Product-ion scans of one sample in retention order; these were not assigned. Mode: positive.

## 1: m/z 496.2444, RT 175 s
(437.2365,55)
(438.2410,10)
(439.2382,3)
(496.2448,100)

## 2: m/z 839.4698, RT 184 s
(271.1307,4)
(293.1438,100)
(294.1467,7)
(295.1408,2)
(566.3069,12)
(566.8101,8)
(567.3091,3)

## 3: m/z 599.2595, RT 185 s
(163.0299,2)
(189.0430,5)
(201.0980,3)
(203.0176,2)
(207.0546,3)
(221.0707,2)
(233.0741,6)
(248.0296,2)
(249.0394,2)
(251.0801,4)
(263.0573,2)
(277.0962,7)
(280.1314,2)
(281.1189,1)
(292.0635,3)
(293.0664,2)
(293.1479,4)
(321.1282,1)
(337.0928,2)
(365.1452,1)
(380.1230,2)
(405.1632,1)
(409.1815,2)
(424.1401,4)
(426.1552,2)
(467.2174,2)
(469.1643,3)
(483.2658,2)
(497.2255,3)
(512.1872,3)
(513.1965,3)
(539.2687,3)
(555.2214,2)
(557.2238,7)
(597.2773,10)
(599.2603,100)

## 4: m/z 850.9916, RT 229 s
(87.0441,9)
(89.0604,50)
(131.0730,6)
(133.0854,47)
(134.0897,4)
(175.1080,4)
(177.1126,29)
(221.1390,6)
(239.1473,4)
(283.1763,4)
(287.1505,5)
(327.2005,7)
(331.1723,4)
(349.1860,6)
(371.2301,4)
(386.2037,4)
(393.2100,10)
(419.2309,6)
(437.2343,17)
(459.2772,5)
(481.2663,12)
(503.3018,6)
(525.2889,10)
(569.3124,11)
(613.3428,11)
(657.3720,7)
(831.4835,6)
(839.9968,20)
(840.5034,22)
(841.0079,10)
(842.4774,23)
(842.9864,25)
(843.4802,19)
(848.5219,32)
(849.0176,33)
(850.9903,100)

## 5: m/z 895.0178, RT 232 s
(87.0449,18)
(89.0603,100)
(99.0459,7)
(133.0869,89)
(134.0865,8)
(177.1122,29)
(199.0983,8)
(221.1412,8)
(239.1497,10)
(265.1624,7)
(283.1803,10)
(287.1507,10)
(303.2011,7)
(305.1573,9)
(331.1792,7)
(349.1839,13)
(371.2316,10)
(393.2116,13)
(437.2362,12)
(481.2599,15)
(503.3038,9)
(507.2818,8)
(525.2921,14)
(569.3139,17)
(613.3467,18)
(615.3484,7)
(657.3664,10)
(658.3699,8)
(884.0289,21)
(884.5353,22)
(886.5058,16)
(887.0089,25)
(887.5121,9)
(892.5424,39)
(893.0426,37)
(895.0147,98)

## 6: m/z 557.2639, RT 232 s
(87.0440,4)
(89.0593,15)
(99.0922,3)
(106.0653,2)
(131.0767,2)
(133.0848,18)
(139.0699,2)
(158.0923,5)
(160.0437,6)
(165.0921,32)
(175.1165,10)
(177.1135,7)
(199.1050,2)
(203.1109,2)
(205.1231,2)
(221.1345,3)
(296.1934,4)
(308.2057,2)
(313.2240,6)
(314.2190,3)
(371.2181,3)
(459.3080,4)
(475.2896,6)
(476.3058,2)
(477.3087,100)
(478.3124,36)
(479.3151,7)
(555.2400,3)
(557.2651,42)

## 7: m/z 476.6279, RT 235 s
(80.0550,20)
(87.0451,14)
(89.0606,75)
(90.0626,5)
(102.0678,46)
(103.0441,4)
(111.0422,3)
(124.0816,30)
(131.0696,7)
(133.0866,100)
(134.0862,6)
(142.0913,5)
(144.0768,4)
(146.0944,13)
(155.0997,20)
(156.0707,4)
(160.0425,4)
(164.1062,4)
(168.1104,6)
(177.1106,40)
(190.1226,7)
(199.1260,18)
(210.1173,14)
(211.1016,4)
(221.1377,20)
(243.1517,9)
(247.1239,4)
(309.1973,4)
(343.1942,4)
(349.1812,4)
(415.2564,6)
(434.2920,8)
(451.1728,4)
(459.2796,15)
(460.2783,11)
(472.2419,4)

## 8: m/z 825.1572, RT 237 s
(87.0448,8)
(89.0607,55)
(97.0659,8)
(117.0964,5)
(125.0572,6)
(131.0699,8)
(133.0867,100)
(137.0981,5)
(175.1101,5)
(177.1117,41)
(185.1325,7)
(193.0509,8)
(193.1192,7)
(219.1206,7)
(221.1372,16)
(239.1554,9)
(265.1656,14)
(283.1779,19)
(309.1868,8)
(327.1985,12)
(349.1776,6)
(371.2303,17)
(393.2115,8)
(397.2412,6)
(415.2533,21)
(419.2267,6)
(437.2355,11)
(459.2752,9)
(460.2841,6)
(462.2723,5)
(480.2719,5)
(481.2596,8)
(525.2872,16)
(547.3265,10)
(613.3485,7)
(683.8577,6)

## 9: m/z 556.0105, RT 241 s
(80.0559,8)
(87.0436,12)
(89.0606,93)
(102.0689,9)
(124.0822,38)
(133.0865,86)
(134.0911,17)
(144.0760,24)
(146.0934,12)
(155.0986,22)
(166.0899,17)
(168.1056,13)
(175.0964,9)
(177.1129,38)
(188.1029,25)
(190.1226,7)
(199.1274,17)
(210.1113,11)
(221.1379,27)
(232.1284,11)
(239.1183,7)
(243.1551,8)
(254.1430,11)
(265.1585,7)
(276.1540,9)
(302.1812,6)
(459.2796,7)
(481.2716,10)
(500.2139,12)
(501.2217,8)
(518.2241,11)
(534.0023,6)
(536.2374,19)
(537.2409,11)
(550.6448,8)
(554.2445,100)

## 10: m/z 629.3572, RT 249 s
(80.0539,3)
(89.0603,10)
(113.0601,3)
(116.0707,3)
(133.0855,7)
(175.1167,4)
(188.1048,3)
(196.0690,2)
(197.0776,2)
(265.1335,3)
(324.1300,3)
(354.1304,2)
(395.1932,2)
(531.3904,100)
(532.3939,30)
(533.3989,7)
(549.3970,10)
(550.4008,3)
(551.4146,3)
(622.0588,2)
(626.3757,2)
(629.3489,8)

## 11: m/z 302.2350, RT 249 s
(85.0285,75)
(113.1333,3)
(133.0997,3)
(139.0027,3)
(139.1138,4)
(141.0743,2)
(141.1016,3)
(141.1284,4)
(142.1298,7)
(144.1104,2)
(145.1060,3)
(161.0993,3)
(168.9872,3)
(175.1230,3)
(176.9050,2)
(179.9194,3)
(192.1423,5)
(205.0411,2)
(207.0180,3)
(212.9482,3)
(213.1640,3)
(214.1027,2)
(229.1516,3)
(235.9665,3)
(238.2076,3)
(241.1302,2)
(243.1599,29)
(244.1510,3)
(244.1764,2)
(253.1110,2)
(257.2215,4)
(259.1702,2)
(270.1073,2)
(302.2337,100)

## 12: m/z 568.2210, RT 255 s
(80.0557,13)
(87.0435,25)
(89.0599,100)
(90.0634,11)
(102.0690,45)
(124.0802,26)
(133.0854,97)
(144.0777,21)
(146.0915,26)
(151.0817,12)
(155.0964,20)
(160.0411,10)
(166.0898,19)
(168.1080,13)
(176.1004,10)
(177.1129,65)
(186.1230,10)
(199.1241,11)
(221.1364,25)
(241.8159,9)
(254.1408,10)
(274.1823,10)
(276.1530,18)
(393.2462,10)
(426.2696,14)
(427.2709,9)
(452.2393,23)
(462.7068,9)
(470.2600,47)
(471.2545,12)
(472.2930,9)
(476.1415,9)
(488.2695,22)
(507.2864,11)
(566.4057,13)
(568.2238,44)

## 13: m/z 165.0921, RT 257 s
(82.0675,5)
(119.0872,5)
(122.0725,18)
(124.0834,10)
(137.0947,22)
(165.0918,100)

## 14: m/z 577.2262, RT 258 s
(87.0464,8)
(102.0602,4)
(103.0412,4)
(124.0809,6)
(130.0630,4)
(133.0880,16)
(141.0210,8)
(141.0961,4)
(144.0778,7)
(146.0817,5)
(159.1126,4)
(161.0560,4)
(165.0879,10)
(166.0895,5)
(175.0791,4)
(175.8959,4)
(183.0972,5)
(190.1193,4)
(198.0919,6)
(223.1518,4)
(259.0789,5)
(268.0864,5)
(295.6993,4)
(326.0662,4)
(377.1684,10)
(399.2229,5)
(401.1934,100)
(402.1928,26)
(443.1962,4)
(444.2429,4)
(454.2945,4)
(463.2767,6)
(499.2137,5)
(535.1769,4)
(575.2645,10)
(577.2245,67)

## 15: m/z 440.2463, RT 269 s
(88.0430,9)
(95.0835,8)
(107.0886,12)
(111.0784,20)
(117.0697,15)
(119.0878,14)
(122.0288,10)
(127.0606,8)
(129.0725,11)
(130.0764,9)
(132.0788,8)
(133.1006,19)
(143.0881,11)
(144.0950,13)
(145.1010,10)
(147.1205,18)
(155.0870,8)
(157.0961,18)
(159.1172,11)
(169.0987,17)
(183.1206,16)
(185.1305,13)
(187.1115,11)
(221.1544,9)
(239.1880,12)
(301.2164,20)
(319.2299,10)
(327.1169,16)
(359.2088,9)
(383.6841,12)
(385.3085,11)
(392.6819,9)
(422.2308,19)
(438.1232,12)
(438.2349,18)
(440.2431,100)

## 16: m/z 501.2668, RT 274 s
(83.0856,7)
(89.0605,10)
(117.0897,22)
(130.0674,7)
(132.0963,7)
(133.0843,12)
(133.1044,7)
(140.9938,7)
(162.1149,11)
(175.1348,18)
(183.0885,20)
(184.0764,100)
(185.0788,25)
(186.1082,7)
(196.0793,6)
(221.1339,10)
(222.0596,8)
(230.1709,7)
(233.1743,10)
(290.1646,8)
(309.2257,7)
(315.1708,15)
(325.1494,8)
(342.1766,22)
(343.0911,7)
(376.3839,9)
(414.9961,7)
(441.2902,7)
(483.3237,8)
(483.3665,20)
(489.1635,8)
(498.3264,10)
(499.2484,14)
(499.2853,9)
(499.3225,8)
(501.2636,36)

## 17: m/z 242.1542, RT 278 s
(83.0846,3)
(101.1005,3)
(109.1022,5)
(123.0430,4)
(159.0667,33)
(160.0673,8)
(172.0750,8)
(182.0794,3)
(183.0647,3)
(196.0749,3)
(197.1895,4)
(198.0903,16)
(199.0960,3)
(242.1520,100)

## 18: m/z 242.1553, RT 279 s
(99.1178,4)
(107.0876,3)
(112.0858,4)
(159.0672,21)
(160.0770,8)
(172.0842,3)
(173.0771,3)
(183.0767,5)
(184.0831,5)
(185.0798,2)
(186.2285,5)
(191.1772,3)
(223.2078,4)
(242.1528,100)

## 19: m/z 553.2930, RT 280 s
(85.0301,9)
(89.0617,4)
(117.0682,4)
(117.0989,3)
(121.1036,3)
(122.0241,4)
(124.0857,2)
(130.0478,3)
(130.0856,6)
(131.0870,3)
(133.0868,5)
(144.1040,4)
(155.1029,2)
(162.1098,2)
(166.0849,4)
(175.1011,3)
(175.1188,4)
(176.1226,3)
(177.1114,9)
(187.1516,2)
(199.1266,4)
(226.1354,2)
(243.1537,2)
(252.1769,3)
(327.2036,2)
(331.1888,4)
(395.2217,3)
(413.2388,4)
(424.2542,2)
(425.2543,3)
(497.3680,3)
(511.2112,2)
(529.2132,7)
(550.4017,37)
(551.4092,8)
(553.2942,100)

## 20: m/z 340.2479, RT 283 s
(81.0714,4)
(84.0767,4)
(85.0269,16)
(86.0321,7)
(95.0853,14)
(133.1055,5)
(135.0139,5)
(136.9336,4)
(137.1344,9)
(144.1051,4)
(145.0089,3)
(157.0955,4)
(158.9942,6)
(161.1064,4)
(161.1364,9)
(173.0789,5)
(179.0534,4)
(179.0733,4)
(183.0692,4)
(185.0257,4)
(197.1328,3)
(201.0964,4)
(204.1518,5)
(246.8756,4)
(251.0175,4)
(279.1518,5)
(281.1666,6)
(282.1788,6)
(292.1928,4)
(293.8354,5)
(301.1554,4)
(303.2337,4)
(312.2043,5)
(323.3175,4)
(338.2767,5)
(340.2476,100)

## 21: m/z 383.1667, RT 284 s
(87.0467,11)
(89.0577,7)
(121.1034,12)
(129.0712,14)
(133.0654,8)
(133.0831,7)
(149.9472,6)
(178.1295,6)
(189.1626,6)
(203.1239,6)
(203.1812,6)
(204.1742,6)
(208.0736,5)
(232.1255,13)
(248.9757,9)
(260.1335,9)
(265.0837,7)
(269.9344,5)
(270.1403,8)
(281.2248,8)
(285.1580,6)
(301.1729,6)
(323.1414,20)
(323.1845,7)
(323.2288,7)
(345.1634,6)
(350.9225,8)
(359.1333,9)
(365.3206,9)
(368.1230,7)
(372.7565,8)
(373.1780,8)
(380.9911,7)
(381.1879,36)
(381.2524,15)
(383.1721,100)

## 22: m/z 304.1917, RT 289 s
(100.0379,3)
(107.0858,2)
(130.0643,6)
(132.0826,2)
(134.0643,2)
(141.1012,2)
(142.0888,2)
(144.0448,2)
(158.0577,3)
(159.0675,14)
(159.1012,2)
(165.0697,2)
(172.0748,3)
(176.0727,4)
(177.0689,3)
(182.1613,2)
(183.0663,4)
(184.0731,5)
(198.0925,5)
(205.1287,2)
(211.1735,2)
(212.1047,2)
(226.1264,3)
(227.1277,2)
(227.1487,3)
(239.1396,2)
(240.1374,3)
(256.1235,3)
(259.9192,3)
(269.1562,2)
(271.0993,2)
(273.9861,2)
(286.1793,59)
(287.1813,17)
(288.1807,3)
(304.1909,100)

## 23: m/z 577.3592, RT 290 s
(80.0559,35)
(87.0449,56)
(89.0598,65)
(102.0683,62)
(113.0619,9)
(124.0822,43)
(131.0730,8)
(133.0876,100)
(146.0936,34)
(147.1144,10)
(155.0974,31)
(157.0856,9)
(168.1076,32)
(175.0968,10)
(177.1157,48)
(190.1180,13)
(193.1214,10)
(199.1279,17)
(208.1274,8)
(221.1399,16)
(255.0807,9)
(260.1631,12)
(337.2493,8)
(343.2005,8)
(368.0342,9)
(368.4511,9)
(394.2785,9)
(413.2314,12)
(505.3338,42)
(506.3421,13)
(511.2048,17)
(511.9084,9)
(544.2855,8)
(574.3490,8)
(575.3500,17)
(577.3531,90)

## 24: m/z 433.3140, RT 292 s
(76.0396,4)
(119.0865,3)
(121.1019,4)
(131.0851,3)
(133.1024,6)
(135.1169,4)
(145.1001,3)
(147.1180,3)
(149.1308,3)
(158.0813,8)
(159.1170,3)
(161.1339,6)
(163.1497,3)
(171.1184,3)
(175.1470,6)
(177.1268,3)
(185.1334,3)
(189.1670,2)
(199.1478,3)
(201.1642,10)
(211.1506,2)
(213.1631,3)
(215.1808,5)
(227.1780,3)
(238.1428,3)
(253.1960,3)
(254.2061,3)
(304.1921,3)
(321.2569,9)
(322.2614,3)
(332.2218,3)
(339.2689,18)
(340.2729,4)
(414.3002,100)
(415.3030,37)
(416.3095,6)

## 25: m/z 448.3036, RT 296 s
(133.0974,2)
(135.1178,4)
(145.1028,2)
(147.1181,3)
(149.1331,3)
(158.0809,4)
(159.1146,2)
(173.1320,2)
(175.1468,3)
(177.1286,2)
(185.1319,2)
(199.1498,2)
(201.1659,4)
(211.1485,5)
(213.1633,3)
(215.1806,7)
(229.1941,3)
(239.1799,2)
(304.1904,4)
(321.2590,8)
(339.2690,18)
(340.2678,3)
(414.3004,100)
(415.3048,20)
(430.2952,3)
(432.3104,18)
(433.3170,3)

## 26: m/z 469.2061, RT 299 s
(102.0675,5)
(117.0681,3)
(119.0847,5)
(120.0418,3)
(124.0824,3)
(132.0674,3)
(133.0619,4)
(133.0852,9)
(140.0806,3)
(145.1026,4)
(147.1165,12)
(148.1200,3)
(187.1466,4)
(210.1167,4)
(229.1232,3)
(287.1601,5)
(289.1427,3)
(306.2164,3)
(315.2058,3)
(323.1674,3)
(328.2070,3)
(347.1814,4)
(349.1620,7)
(356.9483,3)
(406.1180,4)
(407.2039,10)
(408.2039,5)
(409.1852,13)
(410.1849,12)
(415.3041,3)
(424.4251,3)
(431.2792,3)
(463.1999,3)
(464.2169,4)
(467.2238,53)
(469.2018,100)

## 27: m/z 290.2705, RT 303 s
(88.0748,1)
(104.0768,1)
(118.0850,3)
(122.0791,2)
(133.0851,1)
(135.1198,1)
(144.0835,1)
(147.0563,1)
(153.1145,1)
(157.0207,1)
(166.0836,1)
(173.1222,1)
(177.0983,1)
(185.0771,1)
(199.1511,1)
(199.1714,1)
(242.2498,18)
(243.2296,1)
(243.2550,3)
(244.2588,1)
(245.1287,1)
(257.3224,3)
(258.9394,1)
(264.8316,1)
(271.8450,1)
(273.1942,1)
(286.8275,1)
(288.2913,2)
(290.2694,100)

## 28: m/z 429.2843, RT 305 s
(84.0813,10)
(113.0961,7)
(129.1040,5)
(131.0838,3)
(133.0664,8)
(143.0069,3)
(147.1181,5)
(154.9288,3)
(163.1084,5)
(184.1749,3)
(187.1268,3)
(191.0935,3)
(194.1118,4)
(247.1369,4)
(251.2001,3)
(252.1587,4)
(263.1256,5)
(279.1521,5)
(281.1283,5)
(281.1511,4)
(291.1663,3)
(293.2239,4)
(307.3661,4)
(325.1624,4)
(355.1202,3)
(387.2293,3)
(393.1055,3)
(396.1372,3)
(397.7406,5)
(401.6802,5)
(413.3188,5)
(415.2300,3)
(415.2657,3)
(420.2401,3)
(427.2381,6)
(429.2827,100)

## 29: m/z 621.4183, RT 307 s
(204.9756,8)
(212.9168,7)
(225.9308,6)
(227.9257,12)
(229.9231,9)
(243.9426,10)
(245.9367,23)
(246.9207,12)
(247.9334,15)
(248.9177,6)
(265.9431,6)
(267.9438,7)
(269.9366,16)
(274.9324,9)
(285.9514,6)
(287.9475,12)
(289.9441,13)
(290.9285,12)
(291.9385,6)
(309.9513,8)
(311.9474,8)
(331.9561,17)
(333.9492,7)
(349.9665,6)
(351.9608,13)
(352.9431,7)
(393.9726,25)
(413.9763,16)
(415.9720,11)
(455.9867,14)
(475.9927,17)
(477.9901,22)
(540.0052,49)
(541.0050,6)
(558.0145,20)
(621.4196,100)

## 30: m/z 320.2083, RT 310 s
(81.0707,22)
(87.0555,4)
(88.0771,3)
(92.0612,4)
(109.0987,4)
(123.1174,100)
(124.1177,6)
(125.1513,3)
(129.0710,3)
(133.0622,6)
(134.9315,3)
(137.1240,5)
(151.0738,4)
(163.0674,4)
(180.1462,3)
(181.1604,5)
(183.1423,10)
(183.1778,5)
(209.1406,4)
(239.1602,4)
(241.1750,12)
(243.1599,40)
(244.1623,4)
(256.2350,5)
(261.1442,4)
(269.1566,8)
(285.2231,3)
(294.0509,3)
(298.8486,3)
(300.2926,3)
(304.0803,4)
(318.0894,3)
(318.3014,8)

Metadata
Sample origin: Homo sapiens
Acquired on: maXis impact HD
Material: stool (fecal swab)
Extract: 90% ethanol-water
Method: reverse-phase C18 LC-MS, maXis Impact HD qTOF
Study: American Gut Phase 1 - Metabolomics
Tags: human, stool, fecal, metabolome
MassIVE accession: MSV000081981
